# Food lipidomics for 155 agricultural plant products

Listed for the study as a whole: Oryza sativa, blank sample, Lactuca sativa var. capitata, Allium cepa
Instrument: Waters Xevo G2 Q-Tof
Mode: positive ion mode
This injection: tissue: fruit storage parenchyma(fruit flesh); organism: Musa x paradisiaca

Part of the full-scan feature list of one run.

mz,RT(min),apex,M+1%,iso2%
1298.2154,11.91,3.6e2,-,-
190.9577,11.92,1.0e3,-,-
427.3751,11.92,7.4e2,-,-
690.5005,11.92,4.9e2,-,-
128.1095,11.92,4.8e2,-,-
219.1755,11.92,3.6e2,-,-
167.0354,11.92,4.7e2,-,-
114.0913,11.92,3.0e2,-,-
139.1248,11.93,6.2e2,-,-
171.1518,11.93,5.5e2,-,-
156.1130,11.94,3.2e2,-,-
149.9300,11.94,6.7e2,-,-
244.2079,11.94,3.0e2,-,-
251.1912,11.95,3.2e2,-,-
173.1266,11.95,4.0e2,-,-
158.1582,11.96,4.9e2,-,-
1298.2326,11.96,4.9e2,-,-
279.1617,11.96,4.9e2,-,-
237.1158,11.96,3.8e2,-,-
1299.2708,11.96,2.9e2,-,-
450.3520,11.96,2.9e2,-,-
392.2850,11.96,6.3e2,25,-
206.1564,11.96,3.0e2,-,-
392.3015,11.97,8.2e2,-,-
251.1869,11.97,3.2e2,-,-
427.3808,11.97,8.9e2,-,-
190.9637,11.98,8.2e2,-,-
695.4587,11.98,4.2e2,-,-
187.0991,11.98,3.6e2,-,-
450.3605,11.99,3.8e2,-,-
169.1334,11.99,1.1e3,-,-
171.1508,11.99,5.8e2,-,-
371.3193,11.99,2.8e2,-,-
129.1030,12.00,7.5e2,-,-
128.1078,12.00,5.1e2,-,-
1298.2178,12.01,5.1e2,-,-
167.0365,12.01,5.1e2,-,-
183.1547,12.01,4.3e2,-,-
219.1732,12.01,3.0e2,-,-
111.0940,12.02,4.0e2,-,-
